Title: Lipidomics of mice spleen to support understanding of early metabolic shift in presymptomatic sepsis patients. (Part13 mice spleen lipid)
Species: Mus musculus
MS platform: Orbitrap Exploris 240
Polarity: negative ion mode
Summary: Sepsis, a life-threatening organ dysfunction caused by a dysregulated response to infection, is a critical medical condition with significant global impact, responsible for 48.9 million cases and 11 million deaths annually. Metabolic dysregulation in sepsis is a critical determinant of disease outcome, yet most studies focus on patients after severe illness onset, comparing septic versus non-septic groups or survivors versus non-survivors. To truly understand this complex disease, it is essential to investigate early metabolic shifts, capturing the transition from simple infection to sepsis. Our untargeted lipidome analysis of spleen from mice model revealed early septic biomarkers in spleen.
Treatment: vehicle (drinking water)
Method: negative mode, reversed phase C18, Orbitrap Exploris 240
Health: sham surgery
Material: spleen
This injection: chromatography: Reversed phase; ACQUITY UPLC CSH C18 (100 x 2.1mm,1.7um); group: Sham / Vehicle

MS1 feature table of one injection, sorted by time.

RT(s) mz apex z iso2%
242 744.136 1.4e5 - -
242 203.087 1.3e5 - -
242 745.138 1.1e5 1 50
242 445.238 1.0e5 1 -
242 468.186 9.9e4 - -
243 721.127 8.0e5 1 70
243 748.147 4.4e5 1 47
243 668.142 2.0e5 1 25
243 294.885 1.5e5 - -
243 821.116 1.0e5 1 53
243 784.068 3.5e5 1 50
243 221.025 2.8e5 - -
244 655.159 3.8e5 1 -
244 755.114 3.5e5 1 54
244 774.039 2.9e5 1 81
245 225.897 1.2e5 - -
245 731.158 9.8e4 - -
246 803.142 1.7e5 1 -
246 657.158 1.6e5 - -
246 252.997 1.0e5 - -
247 546.174 5.2e5 1 92
247 510.197 5.2e5 1 62
247 521.082 1.8e5 1 33
247 550.168 1.6e5 1 -
247 604.461 1.6e5 1 -
247 720.150 1.1e5 - -
247 810.034 6.9e5 1 48
247 808.036 5.7e5 1 -
247 828.095 4.9e5 1 54
247 431.032 3.0e5 1 21
247 593.122 1.5e5 - -
247 719.149 1.4e5 - -
247 594.123 9.9e4 - -
248 745.116 2.1e5 1 47
249 859.110 1.4e5 1 50
249 752.047 6.0e5 1 15
249 768.109 2.1e5 1 39
249 711.161 2.0e5 1 42
249 762.072 1.5e5 1 -
249 798.034 1.2e5 1 94
250 740.021 3.7e5 1 44
250 738.022 2.7e5 1 -
250 744.048 2.2e5 1 86
250 771.059 1.0e5 1 93
251 803.103 1.5e5 1 69
251 734.018 1.5e5 1 97
251 727.121 1.2e5 1 -
254 843.517 1.1e5 1 -
257 341.049 2.3e5 - -
257 861.489 1.0e5 1 -
258 834.005 1.4e5 1 102
258 815.081 1.3e5 1 81
260 867.517 2.1e5 1 17
261 854.497 3.0e5 1 17
261 877.142 2.2e5 1 -
261 798.128 1.6e5 - -
261 917.007 7.9e5 - -
261 907.112 6.6e5 1 25
261 924.037 5.2e5 1 92
261 789.144 2.2e5 1 63
261 930.060 1.2e5 1 -
261 731.066 1.1e5 1 -
262 819.517 2.4e5 1 20
262 263.889 1.4e5 - -
262 938.090 1.4e5 1 -
262 297.869 1.0e5 - -
263 903.980 3.3e5 1 -
263 934.065 1.2e5 - -
263 936.066 1.0e5 1 -
263 918.004 6.4e5 1 30
263 905.978 4.5e5 1 68
264 803.104 4.9e5 1 63
264 879.118 1.4e5 1 -
264 871.008 1.4e5 1 40
264 821.064 1.4e5 1 -
264 940.089 1.2e5 1 -
264 869.010 1.1e5 1 -
264 886.014 1.5e5 1 -
265 850.037 7.0e5 1 93
265 875.142 5.3e5 1 66
265 860.065 3.5e5 1 67
265 797.126 2.8e5 - -
265 824.144 1.8e5 1 62
265 888.012 1.7e5 1 55
265 965.991 1.3e5 - -
265 779.115 1.2e5 - -
265 203.074 1.1e5 - -
266 203.087 3.5e5 - -
266 788.074 5.3e5 1 88
266 815.973 5.0e5 1 40
266 824.003 4.1e5 1 86
266 813.974 4.0e5 1 -
266 780.045 3.7e5 1 46
266 1189.250 2.6e5 1 28
266 1099.201 2.1e5 1 -
266 723.050 2.0e5 1 -
266 805.077 1.8e5 1 61
266 1098.203 1.7e5 - -
266 778.049 1.7e5 - -
266 779.046 1.6e5 - -
